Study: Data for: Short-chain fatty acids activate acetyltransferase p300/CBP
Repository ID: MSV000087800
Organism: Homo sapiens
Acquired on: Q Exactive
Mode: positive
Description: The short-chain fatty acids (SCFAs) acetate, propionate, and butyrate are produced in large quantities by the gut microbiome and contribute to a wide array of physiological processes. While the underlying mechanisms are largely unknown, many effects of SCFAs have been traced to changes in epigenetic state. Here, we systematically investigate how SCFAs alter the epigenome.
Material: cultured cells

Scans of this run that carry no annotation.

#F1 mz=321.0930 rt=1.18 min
* m/z 62.983 intensidad 100
* m/z 133.024 intensidad 3
* m/z 219.025 intensidad 4
* m/z 229.009 intensidad 15
* m/z 233.041 intensidad 50
* m/z 234.044 intensidad 4
* m/z 247.056 intensidad 3

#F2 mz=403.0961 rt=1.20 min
* m/z 62.983 intensidad 45
* m/z 96.923 intensidad 2
* m/z 112.897 intensidad 5
* m/z 133.025 intensidad 5
* m/z 219.025 intensidad 2
* m/z 229.010 intensidad 18
* m/z 233.041 intensidad 100
* m/z 234.044 intensidad 8
* m/z 247.056 intensidad 13
* m/z 275.051 intensidad 8

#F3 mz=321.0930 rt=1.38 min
* m/z 62.983 intensidad 100
* m/z 133.024 intensidad 5
* m/z 186.999 intensidad 2
* m/z 219.025 intensidad 3
* m/z 229.009 intensidad 20
* m/z 233.041 intensidad 69
* m/z 234.044 intensidad 7
* m/z 247.056 intensidad 5

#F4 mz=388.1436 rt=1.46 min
* m/z 110.072 intensidad 3
* m/z 112.022 intensidad 30
* m/z 165.941 intensidad 3
* m/z 180.114 intensidad 2
* m/z 183.952 intensidad 3
* m/z 275.948 intensidad 100
* m/z 276.953 intensidad 22
* m/z 277.944 intensidad 12
* m/z 278.947 intensidad 2

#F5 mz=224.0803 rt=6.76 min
* m/z 73.958 intensidad 5
* m/z 92.011 intensidad 6
* m/z 92.049 intensidad 7
* m/z 104.054 intensidad 13
* m/z 110.869 intensidad 6
* m/z 110.873 intensidad 6
* m/z 111.015 intensidad 55
* m/z 112.018 intensidad 10
* m/z 113.010 intensidad 45
* m/z 172.014 intensidad 6
* m/z 176.188 intensidad 6
* m/z 180.983 intensidad 7
* m/z 222.025 intensidad 60
* m/z 222.131 intensidad 9
* m/z 224.080 intensidad 100

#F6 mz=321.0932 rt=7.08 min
* m/z 62.983 intensidad 100
* m/z 149.020 intensidad 4
* m/z 219.025 intensidad 2
* m/z 229.009 intensidad 14
* m/z 233.041 intensidad 51
* m/z 247.056 intensidad 4

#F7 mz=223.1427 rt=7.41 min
* m/z 70.066 intensidad 20
* m/z 101.033 intensidad 1
* m/z 111.015 intensidad 9
* m/z 112.018 intensidad 3
* m/z 112.022 intensidad 4
* m/z 112.088 intensidad 11
* m/z 113.010 intensidad 3
* m/z 120.081 intensidad 1
* m/z 152.981 intensidad 1
* m/z 165.022 intensidad 1
* m/z 166.051 intensidad 4
* m/z 223.143 intensidad 100

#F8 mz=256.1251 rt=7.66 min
* m/z 61.946 intensidad 1
* m/z 85.908 intensidad 2
* m/z 93.894 intensidad 2
* m/z 94.066 intensidad 4
* m/z 144.069 intensidad 11
* m/z 145.077 intensidad 11
* m/z 181.077 intensidad 3
* m/z 184.157 intensidad 2
* m/z 219.201 intensidad 2
* m/z 221.109 intensidad 3
* m/z 238.135 intensidad 45
* m/z 239.138 intensidad 9
* m/z 256.125 intensidad 100

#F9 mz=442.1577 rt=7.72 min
* m/z 262.092 intensidad 4
* m/z 278.110 intensidad 3
* m/z 294.081 intensidad 3
* m/z 396.152 intensidad 28
* m/z 397.156 intensidad 7
* m/z 442.158 intensidad 100

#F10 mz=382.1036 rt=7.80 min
* m/z 262.091 intensidad 1
* m/z 263.099 intensidad 1
* m/z 278.110 intensidad 4
* m/z 279.094 intensidad 1
* m/z 279.113 intensidad 1
* m/z 294.081 intensidad 1
* m/z 304.125 intensidad 1
* m/z 336.098 intensidad 28
* m/z 337.101 intensidad 5
* m/z 338.091 intensidad 1
* m/z 348.116 intensidad 1
* m/z 382.103 intensidad 100

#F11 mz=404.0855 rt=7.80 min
* m/z 62.983 intensidad 2
* m/z 96.007 intensidad 7
* m/z 233.040 intensidad 4
* m/z 263.099 intensidad 4
* m/z 278.110 intensidad 83
* m/z 279.114 intensidad 15
* m/z 285.081 intensidad 5
* m/z 300.092 intensidad 24
* m/z 301.096 intensidad 4
* m/z 304.126 intensidad 100
* m/z 305.129 intensidad 18
* m/z 358.080 intensidad 3
* m/z 404.086 intensidad 56

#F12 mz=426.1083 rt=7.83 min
* m/z 136.022 intensidad 4
* m/z 148.965 intensidad 22
* m/z 164.017 intensidad 100
* m/z 165.021 intensidad 6
* m/z 300.092 intensidad 14
